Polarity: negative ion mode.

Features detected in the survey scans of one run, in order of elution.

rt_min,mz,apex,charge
18.60,105.937,8.1e0,-
18.61,263.869,2.8e1,-
18.61,262.856,1.9e1,-
18.61,161.899,9.5e0,-
18.61,385.811,4.1e0,-
18.62,115.925,6.1e0,-
18.62,322.837,5.1e0,-
18.63,178.985,1.0e1,-
18.65,350.846,6.1e0,-
18.65,334.776,5.1e0,-
18.65,103.921,1.5e1,-
18.66,159.894,1.1e1,-
18.66,391.745,6.1e0,-
18.67,136.911,6.1e0,-
18.67,135.900,4.1e0,-
18.68,173.871,3.0e1,-
18.69,146.897,7.5e0,-
18.69,118.950,7.5e0,-
18.70,194.915,6.1e0,-
18.71,206.972,2.5e1,-
18.71,496.767,5.5e0,-
18.71,104.934,5.1e0,-
18.71,165.917,4.1e0,-
18.71,307.866,1.5e1,-
18.72,158.893,1.1e1,-
18.73,352.849,1.2e1,-
18.73,134.871,5.6e0,-
18.74,145.928,1.3e1,-
18.75,164.903,1.1e1,-
18.75,105.938,8.1e0,-
18.76,173.874,2.8e1,-
18.78,160.897,1.3e1,-
18.79,152.904,1.9e1,-
18.79,115.920,5.1e0,-
18.81,469.780,1.8e1,-
18.81,424.799,9.1e0,-
18.82,263.866,2.0e1,-
18.82,158.896,9.5e0,-
18.82,128.934,6.3e0,-
18.83,539.707,4.1e0,-
18.83,279.870,4.1e0,-
18.84,217.861,2.2e1,-
18.84,174.881,1.8e1,-
18.84,117.931,7.1e0,-
18.85,112.987,6.1e0,-
18.85,101.947,4.1e0,-
18.86,549.704,4.1e0,-
18.87,183.017,1.7e1,-
18.87,134.992,1.2e1,-
18.87,206.976,2.3e1,-
18.88,538.718,5.1e0,-
18.89,352.855,1.3e1,-
18.89,294.837,4.1e0,-
18.92,174.877,1.6e1,-
18.92,103.921,1.5e1,-
18.92,180.975,5.1e0,-
18.93,160.893,1.7e1,-
18.93,115.922,5.1e0,-
18.93,457.777,5.0e0,-
18.93,162.894,2.0e1,-
18.93,117.933,6.1e0,-
18.94,178.981,1.5e1,-
18.94,158.895,6.8e0,-
18.95,101.946,6.1e0,-
18.96,145.926,1.2e1,-
18.96,105.939,9.1e0,-
18.96,253.832,4.9e0,-
18.97,183.011,1.6e1,-
18.97,218.871,1.3e1,-
18.97,174.882,1.2e1,-
18.97,146.898,9.5e0,-
18.97,453.791,7.1e0,-
18.98,152.901,1.3e1,-
18.98,152.895,1.1e1,-
19.01,469.767,1.3e1,-
19.03,206.976,2.3e1,-
19.03,159.895,1.0e1,-
19.04,129.881,7.4e0,-
19.04,175.856,5.3e0,-
19.04,128.935,4.1e0,-
19.05,336.849,8.1e0,-
19.06,117.939,9.1e0,-
19.07,134.988,1.7e1,-
19.07,104.930,5.2e0,-
19.08,263.868,1.9e1,-
19.09,102.952,3.4e1,-
19.09,190.877,5.3e0,-
19.09,162.892,1.2e1,-
19.09,152.901,1.2e1,-
19.09,118.944,9.1e0,-
19.09,136.909,8.1e0,-
19.10,146.939,2.6e1,-
19.10,173.874,2.5e1,-
19.10,183.017,1.7e1,-
19.11,162.897,1.9e1,-
19.11,178.981,1.3e1,-
19.12,105.937,6.1e0,-
19.13,252.833,4.1e0,-
19.15,151.926,5.1e0,-
19.15,118.945,6.6e0,-
19.16,190.929,2.2e1,-
19.16,118.992,1.2e1,-
19.16,158.898,8.1e0,-
19.17,146.890,7.1e0,-
19.18,162.986,1.5e1,-
19.20,173.872,2.6e1,-
19.20,178.980,1.1e1,-
19.20,217.863,1.8e1,-
19.21,101.943,7.1e0,-
19.22,115.923,6.1e0,-
19.22,453.786,5.1e0,-
19.23,162.896,1.8e1,-
19.25,183.019,1.7e1,-
19.25,134.992,1.1e1,-
19.25,229.020,5.1e0,-
19.26,128.928,6.1e0,-
19.27,206.978,3.0e1,-
19.28,144.897,6.6e0,-
19.29,162.900,1.7e1,-
19.29,334.782,7.0e0,-
19.30,159.895,1.3e1,-
19.30,174.881,1.2e1,-
19.30,234.907,5.1e0,-
19.30,117.932,5.1e0,-
19.31,137.009,4.8e1,-
19.31,105.939,6.1e0,-
19.33,235.926,9.1e0,-
19.34,173.874,2.3e1,-
19.35,210.950,8.1e0,-
19.36,146.937,2.0e1,-
19.36,158.897,8.1e0,-
19.37,218.874,1.4e1,-
19.40,101.940,9.2e0,-
19.40,157.932,6.1e0,-
19.42,118.995,1.2e1,-
19.42,308.857,7.1e0,-
19.44,160.896,1.3e1,-
19.44,135.902,7.1e0,-
